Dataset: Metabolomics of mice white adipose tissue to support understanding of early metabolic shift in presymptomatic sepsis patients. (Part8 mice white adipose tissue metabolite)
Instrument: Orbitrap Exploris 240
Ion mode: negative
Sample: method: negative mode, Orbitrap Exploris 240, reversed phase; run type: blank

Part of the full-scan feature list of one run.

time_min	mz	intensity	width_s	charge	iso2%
4.06	183.848	3.7e4	10	-	-
4.06	175.942	3.6e4	9	-	-
4.06	443.005	3.5e4	6	-	-
4.06	149.887	3.3e4	7	-	-
4.06	126.905	3.2e4	89	-	-
4.06	185.845	2.8e4	10	-	-
4.06	492.205	2.6e4	3	-	-
4.07	203.889	3.6e4	26	-	-
4.07	157.931	3.2e4	8	-	-
4.07	605.939	2.8e4	5	-	-
4.07	305.870	2.7e4	18	-	-
4.07	398.059	2.6e4	5	-	-
4.08	172.830	3.8e4	5	-	-
4.10	343.995	1.0e5	23	-	-
4.11	195.907	3.0e4	22	-	-
4.12	143.884	8.3e4	80	-	-
4.12	169.907	6.7e4	67	-	-
4.15	220.909	5.6e4	28	-	-
4.15	155.910	4.9e4	72	-	-
4.17	205.936	5.1e4	17	-	-
4.17	455.787	4.4e4	75	-	-
4.17	509.798	3.2e4	17	-	-
4.17	539.788	3.1e4	9	-	-
4.18	494.790	8.8e4	87	-	-
4.18	453.786	8.2e4	84	-	-
4.19	498.785	7.7e4	42	1	80
4.19	263.866	5.2e4	41	-	-
4.19	159.894	4.5e4	19	-	-
4.19	654.720	4.2e4	12	-	-
4.19	646.686	3.8e4	12	1	33
4.19	461.794	3.5e4	37	1	-
4.19	164.895	2.9e4	50	-	-
4.21	237.930	6.3e4	16	-	-
4.21	496.790	5.7e4	62	-	-
4.21	309.856	5.7e4	87	-	-
4.21	463.793	5.2e4	21	-	-
4.21	216.869	4.6e4	12	-	-
4.21	93.909	3.9e4	28	-	-
4.21	469.781	3.8e4	12	-	-
4.21	315.864	3.6e4	21	-	-
4.21	261.851	3.3e4	11	-	-
4.21	224.921	3.1e4	16	-	-
4.21	191.936	3.0e4	9	-	-
4.21	190.888	3.0e4	26	-	-
4.21	218.867	2.9e4	36	-	-
4.22	455.758	3.9e4	27	-	-
4.23	145.941	5.2e4	8	-	-
4.23	342.825	3.5e4	12	-	-
4.23	305.860	2.9e4	41	-	-
4.23	235.910	2.6e4	11	-	-
4.24	265.890	9.0e4	41	-	-
4.24	275.919	8.3e4	28	-	-
4.24	157.863	5.0e4	86	-	-
4.24	295.882	4.6e4	41	-	-
4.24	210.879	4.6e4	12	-	-
4.24	128.871	3.2e4	50	-	-
4.29	285.909	4.5e4	77	-	-
4.29	451.791	2.5e4	81	-	-
4.31	98.907	4.8e4	15	-	-
4.34	178.880	3.6e4	37	-	-
4.35	359.911	2.8e4	3	-	-
4.36	253.965	3.6e4	16	-	-
4.38	137.036	5.0e4	4	-	-
4.41	274.960	2.6e4	78	-	-
4.42	216.872	2.7e4	9	-	-
4.49	102.934	7.0e4	22	-	-
4.50	191.020	4.3e4	16	-	-
4.52	247.962	8.6e4	4	-	-
4.52	229.902	7.3e4	4	-	-
4.53	227.905	9.5e4	4	-	-
4.53	103.040	6.5e4	4	-	-
4.53	239.931	4.2e4	4	-	-
4.63	238.858	4.9e4	31	-	-
4.69	216.870	4.1e4	51	-	-
4.75	349.836	2.8e4	7	-	-
4.77	337.861	3.3e4	68	-	-
4.79	227.905	2.5e4	8	-	-
4.80	137.036	3.4e4	11	-	-
4.88	599.718	2.8e4	82	-	-
4.89	212.882	3.9e4	6	-	-
4.91	554.720	4.7e4	27	-	-
4.91	247.885	2.5e4	40	-	-
4.91	159.887	2.5e4	80	-	-
4.93	189.871	1.1e5	87	-	-
4.93	218.868	3.0e4	17	-	-
4.94	283.856	8.9e4	49	-	-
4.94	119.907	8.4e4	4	-	-
4.94	285.853	5.9e4	57	-	-
4.94	115.921	3.6e4	7	-	-
4.94	163.897	3.6e4	5	-	-
4.94	225.904	2.8e4	3	-	-
4.94	99.926	2.5e4	13	-	-
4.97	332.796	3.0e4	25	-	-
4.98	122.894	7.7e4	57	-	-
5.05	247.963	4.0e4	24	-	-
5.05	216.871	3.8e4	15	-	-
5.05	239.931	2.6e4	17	-	-
5.09	227.879	2.6e4	74	-	-
5.10	227.905	5.7e4	16	-	-
5.10	466.792	4.4e4	90	-	-
5.10	229.902	4.2e4	13	-	-
5.11	237.934	6.4e4	23	-	-
5.11	257.857	3.1e4	20	-	-
5.14	724.703	3.0e4	64	-	-
5.14	340.836	2.9e4	11	-	-
5.15	277.877	2.6e4	56	-	-
5.15	191.932	2.5e4	27	-	-
5.16	466.817	3.5e4	55	-	-
5.16	534.780	2.9e4	54	-	-
5.16	316.870	2.5e4	17	-	-
5.17	611.718	4.6e4	84	-	-
5.18	482.790	7.3e4	33	-	-
5.18	258.916	6.8e4	35	-	-
5.18	556.720	3.8e4	14	1	53
5.18	262.858	2.9e4	21	-	-
5.18	252.829	2.8e4	10	-	-
5.22	195.913	2.6e4	48	-	-
5.23	185.884	4.5e4	68	-	-
5.23	340.854	3.8e4	85	-	-
5.23	155.897	2.7e4	55	-	-
5.24	486.787	3.0e4	71	-	-
5.26	231.871	1.0e5	78	-	-
5.26	240.872	5.9e4	86	-	-
5.27	165.844	7.8e4	67	-	-
5.27	230.843	6.5e4	58	-	-
5.27	185.875	5.5e4	21	-	-
5.27	216.871	3.5e4	19	-	-
5.27	159.860	3.4e4	45	-	-
5.27	215.905	3.4e4	9	-	-
5.27	259.816	3.0e4	63	-	-
5.27	184.856	2.8e4	20	-	-
5.27	191.867	2.5e4	16	-	-
5.28	257.819	8.1e4	70	-	-
5.28	203.886	7.9e4	34	-	-
5.28	195.811	7.8e4	19	-	-
5.28	223.840	3.6e4	62	-	-
5.28	211.831	2.5e4	36	-	-
5.28	130.936	2.5e4	20	-	-
5.29	265.851	7.2e4	72	-	-
5.30	228.846	9.8e4	62	-	-
5.30	85.947	6.9e4	12	-	-
5.30	119.908	6.6e4	7	-	-
5.30	126.874	4.5e4	52	-	-
5.30	150.876	4.1e4	73	-	-
5.30	237.931	3.1e4	19	-	-
5.30	222.985	2.5e4	48	-	-
5.32	255.822	7.4e4	77	-	-
5.32	171.879	5.3e4	64	-	-
5.32	199.805	5.0e4	13	-	-
5.32	232.859	4.2e4	18	-	-
5.32	203.844	4.0e4	21	-	-
5.32	523.774	3.1e4	15	-	-
5.32	227.901	2.8e4	22	-	-
5.33	246.965	4.3e4	78	-	-
5.33	242.852	2.9e4	62	-	-
5.33	534.805	2.5e4	25	-	-
5.35	275.880	6.2e4	77	-	-
5.35	240.855	4.2e4	12	-	-
5.35	324.835	2.6e4	47	-	-
5.37	521.774	5.6e4	65	-	-
5.37	173.876	3.8e4	44	-	-
5.38	242.887	9.8e4	86	-	-
5.38	244.884	3.1e4	43	-	-
5.38	255.861	2.8e4	14	-	-
5.38	304.909	2.5e4	8	-	-
5.38	299.825	2.5e4	37	-	-
5.39	233.861	4.5e4	27	-	-
5.40	159.916	2.9e4	12	-	-
5.41	182.897	9.9e4	75	-	-
5.41	338.859	9.9e4	86	-	-
5.41	328.828	7.6e4	33	-	-
5.41	102.934	7.3e4	6	-	-
5.41	334.864	5.5e4	12	-	-
5.41	297.827	5.3e4	75	-	-
5.41	476.777	5.3e4	38	-	-
5.41	484.789	5.1e4	81	-	-
5.41	335.862	5.0e4	34	-	-
5.41	163.929	4.9e4	11	-	-
5.41	404.846	4.2e4	22	-	-
5.41	375.843	4.1e4	28	-	-
5.41	318.798	3.6e4	41	-	-
5.41	420.841	3.3e4	55	-	-
5.41	199.887	3.0e4	14	-	-
5.42	197.890	9.6e4	34	-	-
5.42	153.900	8.8e4	25	-	-
5.42	308.865	6.3e4	34	-	-
5.42	316.801	5.7e4	33	-	-
5.42	203.906	4.3e4	41	-	-
5.42	298.835	3.7e4	11	-	-
5.42	219.951	3.1e4	22	-	-
5.42	325.833	3.0e4	32	-	-
5.42	408.789	2.9e4	9	-	-
5.42	275.906	2.6e4	32	-	-
5.42	195.904	2.5e4	19	-	-
5.44	533.775	5.3e4	44	-	-
5.44	159.897	4.5e4	19	-	-
5.44	218.868	3.0e4	12	-	-
5.45	169.925	6.2e4	36	-	-
5.45	224.895	6.1e4	39	-	-
5.45	216.871	3.5e4	6	-	-
